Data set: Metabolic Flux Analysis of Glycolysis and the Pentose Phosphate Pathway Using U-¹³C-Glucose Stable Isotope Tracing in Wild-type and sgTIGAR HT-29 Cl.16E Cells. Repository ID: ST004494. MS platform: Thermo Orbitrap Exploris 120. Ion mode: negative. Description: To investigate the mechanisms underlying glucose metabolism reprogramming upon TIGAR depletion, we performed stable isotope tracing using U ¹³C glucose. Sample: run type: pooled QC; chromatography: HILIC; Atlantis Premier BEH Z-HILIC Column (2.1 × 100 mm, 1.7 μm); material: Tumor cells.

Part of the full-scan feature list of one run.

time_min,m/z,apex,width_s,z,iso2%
8.07,136.026,4.4e4,4,1,-
8.07,131.083,3.5e4,6,-,-
8.08,98.025,4.8e4,3,-,-
8.08,118.927,2.5e4,6,-,-
8.09,88.040,2.4e5,3,-,-
8.09,118.016,6.5e4,1,-,-
8.09,111.020,5.2e4,3,-,-
8.09,85.029,3.4e4,3,-,-
8.09,100.946,3.4e4,31,-,-
8.10,89.024,2.2e5,3,-,-
8.10,134.895,2.1e5,2,-,-
8.10,130.087,1.5e5,2,-,-
8.10,118.993,4.0e4,5,-,-
8.10,80.917,2.6e4,3,-,-
8.11,118.016,6.7e4,2,-,-
8.11,101.024,2.2e4,8,-,-
8.12,134.047,1.8e5,5,-,-
8.12,74.025,9.9e4,4,-,-
8.12,92.013,2.3e4,2,-,-
8.13,73.030,1.9e5,6,-,-
8.13,126.031,4.8e4,6,-,-
8.13,136.026,3.7e4,12,-,-
8.13,143.108,6.2e4,7,-,-
8.13,104.013,5.4e4,7,-,-
8.13,143.991,3.5e4,114,-,-
8.13,118.927,2.5e4,4,-,-
8.14,88.040,2.3e5,8,-,-
8.14,134.895,2.2e5,3,-,-
8.14,98.949,9.5e4,7,-,-
8.14,117.929,8.8e4,12,-,-
8.14,118.051,2.7e4,5,-,-
8.15,73.030,1.9e5,4,-,-
8.15,130.087,1.6e5,9,-,-
8.15,116.072,1.0e5,4,-,-
8.15,123.902,2.7e4,21,-,-
8.15,79.018,2.5e4,3,-,-
8.16,78.959,1.0e5,9,-,-
8.16,145.027,6.8e4,5,-,-
8.17,106.028,2.3e4,18,1,-
8.18,108.032,2.8e4,2,-,-
8.18,101.061,1.4e5,18,-,-
8.19,109.016,4.9e4,5,-,-
8.19,118.993,4.2e4,10,-,-
8.20,134.895,2.1e5,5,-,-
8.20,134.047,1.9e5,2,-,-
8.20,92.025,9.4e4,5,1,15
8.20,111.020,5.5e4,8,-,-
8.20,112.999,3.4e4,7,-,-
8.20,102.056,3.2e4,3,-,-
8.20,79.018,2.9e4,6,-,-
8.22,73.030,1.9e5,5,-,-
8.22,119.017,1.1e5,3,-,-
8.22,93.010,9.9e4,3,-,-
8.22,133.014,8.2e4,5,-,-
8.22,118.016,6.4e4,7,-,-
8.23,116.072,9.8e4,4,-,-
8.23,80.002,9.9e4,13,-,-
8.23,109.041,2.5e4,9,-,-
8.24,135.042,1.0e5,4,-,-
8.24,96.970,7.3e4,3,-,-
8.24,109.016,5.2e4,6,1,-
8.24,71.014,2.7e4,6,-,-
8.25,101.061,1.4e5,2,-,-
8.25,91.030,1.0e5,3,-,-
8.25,90.010,5.6e4,13,-,-
8.25,104.013,5.1e4,2,-,-
8.25,126.031,5.0e4,9,-,-
8.25,106.041,3.5e4,11,-,-
8.25,102.056,3.1e4,2,-,-
8.25,112.999,3.0e4,5,-,-
8.26,96.020,1.2e5,14,-,-
8.26,112.922,5.2e4,9,-,-
8.27,98.949,9.6e4,7,-,-
8.27,143.108,6.7e4,12,-,-
8.27,118.051,2.8e4,4,1,-
8.27,109.041,2.4e4,28,-,-
8.28,116.072,1.0e5,6,-,-
8.28,92.025,9.2e4,2,-,-
8.28,96.970,7.2e4,9,-,-
8.28,145.027,7.2e4,7,-,-
8.28,119.947,6.8e4,7,-,-
8.28,121.944,2.6e4,13,-,-
8.28,88.040,2.3e5,11,-,-
8.28,102.056,3.0e4,14,-,-
8.29,73.030,2.0e5,3,-,-
8.29,119.017,1.1e5,11,-,-
8.29,118.016,6.6e4,8,-,-
8.29,108.032,3.1e4,9,-,-
8.29,80.917,2.8e4,4,-,-
8.29,118.051,2.6e4,2,1,-
8.29,79.018,2.6e4,2,-,-
8.30,94.981,9.1e4,6,-,-
8.30,78.959,7.9e4,12,-,-
8.30,145.027,7.4e4,12,-,-
8.30,112.015,4.6e4,8,-,-
8.30,118.993,4.2e4,6,-,-
8.30,71.014,2.7e4,2,-,-
8.31,89.024,2.1e5,6,-,-
8.31,101.061,1.4e5,6,-,-
8.31,96.020,1.2e5,2,-,-
